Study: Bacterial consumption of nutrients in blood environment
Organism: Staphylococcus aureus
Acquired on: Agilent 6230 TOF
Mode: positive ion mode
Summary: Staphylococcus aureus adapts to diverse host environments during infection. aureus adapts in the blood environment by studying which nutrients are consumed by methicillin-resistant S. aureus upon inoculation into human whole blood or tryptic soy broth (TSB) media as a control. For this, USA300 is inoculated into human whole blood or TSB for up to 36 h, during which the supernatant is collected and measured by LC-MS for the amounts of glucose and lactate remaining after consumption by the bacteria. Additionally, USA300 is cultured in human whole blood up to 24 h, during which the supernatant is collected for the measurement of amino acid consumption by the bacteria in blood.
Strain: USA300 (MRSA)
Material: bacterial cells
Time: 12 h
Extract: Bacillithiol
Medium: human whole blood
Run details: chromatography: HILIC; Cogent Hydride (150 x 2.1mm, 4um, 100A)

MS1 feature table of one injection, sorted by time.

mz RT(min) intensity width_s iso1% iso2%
200.028 21.96 1.7e4 29 - -
248.085 21.96 1.3e4 12 - -
262.095 21.96 1.3e4 8 - -
323.157 21.96 1.0e4 12 - -
278.146 21.98 1.1e4 27 - -
115.080 21.99 1.4e4 8 - -
216.084 21.99 9.4e3 16 - -
265.108 22.01 2.9e4 402 - -
198.110 22.01 2.4e4 344 - -
104.060 22.01 9.6e3 44 - -
172.085 22.03 1.1e4 7 - -
316.977 22.03 8.7e3 47 - -
279.126 22.04 1.5e4 27 - -
185.600 22.04 1.2e4 11 - -
310.197 22.04 1.2e4 10 - -
212.102 22.04 1.1e4 56 - -
325.155 22.04 1.0e4 42 - -
327.136 22.09 1.6e4 40 - -
295.207 22.11 1.9e4 8 - -
281.132 22.11 1.4e4 22 - -
112.552 22.13 1.6e4 82 - -
297.151 22.13 1.4e4 27 - -
323.155 22.14 1.0e4 19 - -
172.088 22.16 1.1e4 8 - -
104.104 22.18 1.4e4 50 - -
270.118 22.18 1.2e4 28 - -
188.061 22.19 2.0e4 11 - -
92.067 22.19 1.5e4 66 - -
206.154 22.19 1.0e4 13 - -
297.157 22.21 1.3e4 7 - -
337.054 22.21 1.2e4 36 - -
142.068 22.21 1.2e4 34 - -
276.090 22.21 9.3e3 13 - -
273.076 22.23 1.1e4 10 - -
232.106 22.28 1.7e4 131 - -
273.088 22.29 1.1e4 10 - -
241.099 22.31 3.7e4 21 - -
158.009 22.33 9.3e3 28 - -
210.101 22.34 2.5e4 55 - -
104.091 22.34 1.3e4 7 - -
325.153 22.34 9.7e3 11 - -
277.129 22.36 1.4e4 32 - -
310.197 22.36 1.3e4 11 - -
254.117 22.36 1.1e4 9 - -
266.114 22.36 7.8e3 15 - -
240.126 22.38 9.6e3 12 - -
248.087 22.39 1.4e4 36 - -
288.112 22.41 1.2e4 25 - -
297.156 22.43 1.4e4 11 - -
235.112 22.44 1.6e4 17 - -
276.088 22.44 9.6e3 7 - -
276.990 22.44 9.3e3 81 - -
212.108 22.44 9.2e3 8 - -
262.099 22.46 1.5e4 74 - -
216.084 22.46 9.1e3 9 - -
172.088 22.48 1.0e4 12 - -
321.027 22.48 8.7e3 21 - -
302.133 22.48 8.4e3 10 - -
206.150 22.51 8.7e3 23 - -
285.114 22.53 1.6e4 58 - -
323.159 22.53 1.0e4 32 - -
235.116 22.54 1.7e4 8 - -
281.133 22.54 1.5e4 24 - -
297.150 22.54 1.3e4 11 - -
200.033 22.56 1.5e4 12 - -
147.002 22.56 9.2e3 56 - -
246.123 22.58 1.5e4 40 - -
115.045 22.59 3.6e4 136 - -
196.096 22.59 1.7e4 114 - -
310.197 22.59 1.4e4 8 - -
305.116 22.59 1.1e4 6 - -
307.122 22.61 1.6e4 66 - -
199.082 22.61 1.3e4 10 - -
142.071 22.61 1.1e4 15 - -
216.088 22.61 1.0e4 20 - -
288.112 22.64 1.2e4 19 - -
172.089 22.64 1.1e4 8 - -
224.104 22.64 8.7e3 11 - -
228.098 22.66 3.0e4 14 - -
172.086 22.68 1.1e4 16 - -
246.072 22.69 2.4e4 7 - -
171.088 22.69 2.2e4 75 - -
254.116 22.69 9.6e3 21 - -
153.076 22.69 9.3e3 8 - -
252.989 22.69 8.9e3 26 - -
279.132 22.71 1.6e4 8 - -
188.058 22.73 1.9e4 13 - -
205.059 22.73 1.8e4 126 - -
327.134 22.73 1.5e4 7 - -
297.155 22.74 1.3e4 8 - -
268.126 22.74 1.2e4 104 - -
302.971 22.74 1.1e4 18 - -
316.977 22.76 7.9e3 56 - -
273.081 22.78 1.1e4 17 - -
319.141 22.78 8.9e3 24 - -
233.083 22.79 1.7e4 19 - -
189.064 22.79 9.1e3 57 - -
228.099 22.81 3.2e4 13 - -
327.139 22.81 1.5e4 15 - -
147.005 22.81 8.1e3 10 - -
315.031 22.83 1.2e4 17 - -
113.047 22.83 1.0e4 53 - -
351.182 22.83 8.6e3 40 - -
241.099 22.84 3.6e4 18 - -
337.050 22.84 1.2e4 15 - -
325.160 22.84 1.1e4 10 - -
229.054 22.86 1.8e4 90 - -
278.202 22.86 1.6e4 11 - -
279.126 22.88 1.5e4 14 - -
246.122 22.88 1.5e4 31 - -
192.073 22.88 1.4e4 83 - -
288.112 22.88 1.2e4 60 - -
272.104 22.88 1.2e4 16 - -
175.033 22.88 8.6e3 20 - -
266.114 22.88 8.6e3 23 - -
200.032 22.89 1.5e4 9 - -
212.103 22.91 1.0e4 69 - -
276.089 22.91 9.4e3 45 - -
295.158 22.93 4.4e4 23 - -
219.056 22.93 9.6e3 49 - -
158.010 22.93 9.0e3 26 - -
149.119 22.94 3.0e4 228 - -
280.170 22.94 1.3e4 12 - -
240.126 22.94 1.1e4 36 - -
321.027 22.94 8.5e3 18 - -
297.152 22.96 1.4e4 27 - -
295.207 22.99 2.0e4 11 - -
281.135 23.01 1.5e4 57 - -
277.129 23.01 1.4e4 42 - -
323.156 23.01 1.2e4 40 - -
272.965 23.01 9.2e3 6 - -
299.104 23.01 8.6e3 12 - -
219.053 23.01 8.4e3 6 - -
172.088 23.03 1.2e4 27 - -
252.988 23.03 9.1e3 18 - -
147.001 23.03 8.9e3 6 - -
268.124 23.04 1.0e4 17 - -
270.118 23.06 1.3e4 36 - -
315.026 23.06 1.1e4 11 - -
296.157 23.06 1.1e4 244 - -
241.096 23.09 3.5e4 32 - -
248.089 23.09 1.4e4 20 - -
254.117 23.09 1.1e4 18 - -
273.087 23.09 1.1e4 8 - -
104.057 23.09 1.0e4 8 - -
158.012 23.09 9.8e3 10 - -
216.086 23.09 9.7e3 42 - -
213.104 23.14 2.0e4 8 - -
291.105 23.16 1.1e4 5 - -
325.160 23.16 1.0e4 8 - -
219.056 23.16 1.0e4 35 - -
319.142 23.16 9.3e3 6 - -
76.034 23.18 1.9e4 11 - -
276.992 23.18 8.9e3 32 - -
264.111 23.18 8.1e3 14 - -
132.081 23.19 3.2e4 232 - -
280.163 23.19 1.2e4 25 - -
315.030 23.19 1.1e4 38 - -
236.123 23.21 1.3e4 12 - -
305.119 23.21 1.2e4 10 - -
276.086 23.23 9.7e3 10 - -
264.109 23.23 7.8e3 10 - -
158.010 23.24 9.0e3 39 - -
310.195 23.26 1.1e4 11 - -
223.103 23.28 2.4e4 158 - -
248.082 23.28 1.4e4 7 - -
199.085 23.28 1.2e4 55 - -
224.105 23.28 9.9e3 25 - -
351.183 23.28 8.2e3 35 - -
192.076 23.29 1.3e4 24 - -
321.027 23.29 8.3e3 14 - -
233.080 23.31 1.7e4 18 - -
291.105 23.33 1.1e4 26 - -
280.167 23.34 1.2e4 8 - -
262.097 23.36 1.4e4 38 - -
297.150 23.36 1.3e4 5 - -
302.972 23.36 1.0e4 25 - -
246.066 23.41 2.3e4 28 - -
223.103 23.43 2.3e4 20 - -
104.060 23.43 8.9e3 41 - -
195.080 23.44 4.5e4 7 - -
246.123 23.44 1.5e4 28 - -
297.156 23.46 1.4e4 27 - -
113.047 23.46 9.6e3 28 - -
228.098 23.48 3.0e4 34 - -
200.031 23.48 1.4e4 7 - -
159.010 23.49 2.1e4 32 - -
233.080 23.49 1.8e4 13 - -
280.162 23.49 1.1e4 25 - -
104.104 23.51 1.4e4 69 - -
264.110 23.51 7.9e3 21 - -
223.106 23.53 2.0e4 13 - -
266.116 23.54 9.0e3 16 - -
278.213 23.58 1.6e4 19 - -
172.088 23.58 1.2e4 12 - -
224.108 23.59 8.6e3 13 - -
301.114 23.59 8.2e3 37 - -
159.077 23.61 7.8e3 12 - -
224.103 23.63 8.8e3 12 - -
273.085 23.64 1.2e4 23 - -
273.079 23.66 1.1e4 12 - -
132.074 23.71 2.8e4 13 - -
233.084 23.71 1.6e4 8 - -
219.053 23.71 8.0e3 6 - -
104.059 23.73 8.3e3 13 - -
281.139 23.74 1.4e4 13 - -
189.061 23.74 8.7e3 42 - -
305.120 23.76 1.2e4 27 - -
272.102 23.76 1.2e4 14 - -
351.168 23.76 8.1e3 8 - -
299.106 23.84 8.0e3 9 - -
268.128 23.88 1.0e4 8 - -
